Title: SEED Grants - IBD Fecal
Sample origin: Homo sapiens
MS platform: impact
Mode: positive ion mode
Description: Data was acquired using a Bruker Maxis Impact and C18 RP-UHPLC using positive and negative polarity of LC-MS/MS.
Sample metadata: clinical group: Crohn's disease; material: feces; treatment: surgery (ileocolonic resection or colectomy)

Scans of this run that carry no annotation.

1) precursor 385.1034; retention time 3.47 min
| m/z | rel. int. |
|---|---|
| 263.1264 | 3 |
| 291.1120 | 3 |
| 303.1139 | 3 |
| 347.1036 | 100 |
| 348.1056 | 20 |
| 349.0817 | 8 |
| 365.1126 | 67 |
| 366.1145 | 15 |
| 367.0966 | 10 |
| 383.1236 | 18 |
| 385.1087 | 3 |

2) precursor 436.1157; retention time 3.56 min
| m/z | rel. int. |
|---|---|
| 372.0932 | 8 |
| 399.0990 | 15 |
| 400.0935 | 100 |
| 401.0929 | 25 |
| 417.1014 | 7 |
| 418.1027 | 73 |
| 419.1027 | 16 |
| 420.1156 | 4 |
| 436.1135 | 19 |

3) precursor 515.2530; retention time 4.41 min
| m/z | rel. int. |
|---|---|
| 137.0607 | 4 |
| 160.1087 | 3 |
| 187.1041 | 5 |
| 188.1418 | 3 |
| 204.1013 | 4 |
| 206.1174 | 3 |
| 238.0861 | 7 |
| 239.0927 | 3 |
| 249.1368 | 5 |
| 250.1428 | 4 |
| 262.1435 | 10 |
| 263.1457 | 5 |
| 425.2194 | 4 |
| 471.2304 | 6 |
| 515.2534 | 100 |

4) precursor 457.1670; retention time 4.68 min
| m/z | rel. int. |
|---|---|
| 103.0525 | 9 |
| 117.0687 | 6 |
| 133.1012 | 5 |
| 167.0832 | 14 |
| 181.0998 | 11 |
| 182.0943 | 14 |
| 208.1121 | 7 |
| 210.0921 | 7 |
| 211.1104 | 40 |
| 238.1213 | 100 |
| 239.1272 | 19 |
| 268.1338 | 65 |
| 269.1337 | 6 |
| 401.3058 | 6 |

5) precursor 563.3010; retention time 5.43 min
| m/z | rel. int. |
|---|---|
| 136.0364 | 4 |
| 147.1142 | 4 |
| 154.0478 | 5 |
| 159.1146 | 5 |
| 161.1322 | 3 |
| 171.1149 | 4 |
| 173.1305 | 3 |
| 185.1324 | 5 |
| 199.1491 | 10 |
| 209.1318 | 9 |
| 213.1615 | 10 |
| 218.0791 | 6 |
| 225.1611 | 4 |
| 227.1411 | 16 |
| 227.1767 | 6 |
| 236.0888 | 15 |
| 237.0921 | 3 |
| 293.2274 | 4 |
| 319.2404 | 17 |
| 320.2447 | 4 |
| 337.2514 | 59 |
| 338.2562 | 15 |
| 355.2610 | 6 |
| 380.1816 | 4 |
| 396.2210 | 4 |
| 490.2956 | 100 |
| 491.2977 | 36 |
| 492.2997 | 8 |
| 508.3071 | 6 |
| 509.3100 | 4 |
| 518.2620 | 4 |
| 520.2773 | 4 |
| 530.2866 | 6 |
| 546.2489 | 9 |
| 548.2986 | 38 |
| 549.3015 | 9 |

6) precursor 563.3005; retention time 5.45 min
| m/z | rel. int. |
|---|---|
| 107.0848 | 3 |
| 136.0367 | 3 |
| 147.1137 | 6 |
| 159.1153 | 7 |
| 185.1332 | 7 |
| 192.0646 | 5 |
| 199.1472 | 13 |
| 209.1313 | 10 |
| 211.1496 | 5 |
| 213.1654 | 5 |
| 218.0810 | 3 |
| 227.1434 | 15 |
| 227.1809 | 6 |
| 229.1602 | 5 |
| 236.0904 | 11 |
| 237.0971 | 3 |
| 239.1792 | 3 |
| 293.2254 | 3 |
| 295.2454 | 6 |
| 319.2404 | 15 |
| 337.2532 | 53 |
| 338.2563 | 12 |
| 413.2568 | 3 |
| 490.2964 | 100 |
| 491.2980 | 37 |
| 492.3018 | 6 |
| 508.3041 | 6 |
| 509.3033 | 3 |
| 520.2735 | 7 |
| 530.2849 | 10 |
| 538.2800 | 5 |
| 546.2554 | 14 |
| 547.2486 | 3 |
| 548.2961 | 52 |
| 549.3042 | 12 |
| 561.3572 | 3 |

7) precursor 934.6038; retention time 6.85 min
| m/z | rel. int. |
|---|---|
| 227.1357 | 3 |
| 236.0923 | 3 |
| 319.2404 | 6 |
| 337.2519 | 29 |
| 338.2552 | 9 |
| 355.2647 | 12 |
| 356.2654 | 3 |
| 373.2683 | 5 |
| 490.2953 | 100 |
| 491.2983 | 37 |
| 492.3003 | 8 |
| 508.3062 | 16 |
| 509.3102 | 9 |
| 526.3146 | 9 |
| 527.3211 | 5 |
| 844.5515 | 5 |
| 845.5603 | 3 |
| 846.5585 | 2 |
| 862.5617 | 6 |
| 863.5610 | 4 |
| 864.5635 | 2 |
| 880.5730 | 8 |
| 881.5776 | 5 |
| 898.5815 | 6 |
| 899.5858 | 4 |
| 916.5886 | 3 |
| 917.5907 | 4 |
| 934.5982 | 3 |

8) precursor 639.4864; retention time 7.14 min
| m/z | rel. int. |
|---|---|
| 321.2079 | 8 |
| 322.2126 | 2 |
| 339.2202 | 68 |
| 340.2242 | 16 |
| 357.2307 | 100 |
| 358.2338 | 20 |
| 359.2367 | 3 |
| 375.2415 | 48 |
| 376.2447 | 10 |
| 639.4872 | 27 |

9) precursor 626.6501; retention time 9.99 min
| m/z | rel. int. |
|---|---|
| 190.9017 | 7 |
| 288.9509 | 3 |
| 351.9618 | 2 |
| 352.9475 | 3 |
| 393.9655 | 6 |
| 394.9745 | 5 |
| 414.9793 | 3 |
| 456.9911 | 6 |
| 457.9916 | 2 |
| 458.9918 | 2 |
| 476.9925 | 5 |
| 477.9876 | 3 |
| 478.9849 | 7 |
| 540.0040 | 5 |
| 541.0104 | 12 |
| 542.0070 | 3 |
| 559.0239 | 4 |
| 560.0135 | 3 |
| 622.0266 | 5 |
| 623.0316 | 100 |
| 624.0345 | 78 |
| 625.0381 | 11 |

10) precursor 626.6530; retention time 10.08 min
| m/z | rel. int. |
|---|---|
| 190.9017 | 9 |
| 191.8980 | 2 |
| 243.9353 | 2 |
| 352.9579 | 2 |
| 394.9701 | 4 |
| 395.9708 | 3 |
| 413.9751 | 3 |
| 414.9672 | 3 |
| 415.9750 | 3 |
| 416.9689 | 2 |
| 455.9895 | 2 |
| 456.9853 | 2 |
| 475.9954 | 3 |
| 476.9965 | 4 |
| 477.9818 | 3 |
| 478.9912 | 4 |
| 540.0004 | 4 |
| 541.0095 | 13 |
| 542.0123 | 7 |
| 559.0179 | 3 |
| 560.0270 | 2 |
| 622.0254 | 5 |
| 623.0306 | 100 |
| 624.0355 | 80 |
| 625.0374 | 8 |

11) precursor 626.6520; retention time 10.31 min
| m/z | rel. int. |
|---|---|
| 190.9007 | 8 |
| 331.9545 | 3 |
| 332.9576 | 3 |
| 353.9625 | 2 |
| 394.9707 | 5 |
| 413.9825 | 2 |
| 415.9819 | 2 |
| 456.9915 | 2 |
| 457.9906 | 3 |
| 458.9923 | 2 |
| 476.9999 | 4 |
| 477.9912 | 8 |
| 478.9926 | 7 |
| 479.9942 | 4 |
| 540.0044 | 6 |
| 541.0087 | 15 |
| 542.0074 | 5 |
| 559.0131 | 7 |
| 560.0232 | 3 |
| 622.0330 | 4 |
| 623.0313 | 100 |
| 624.0340 | 74 |
| 625.0383 | 7 |
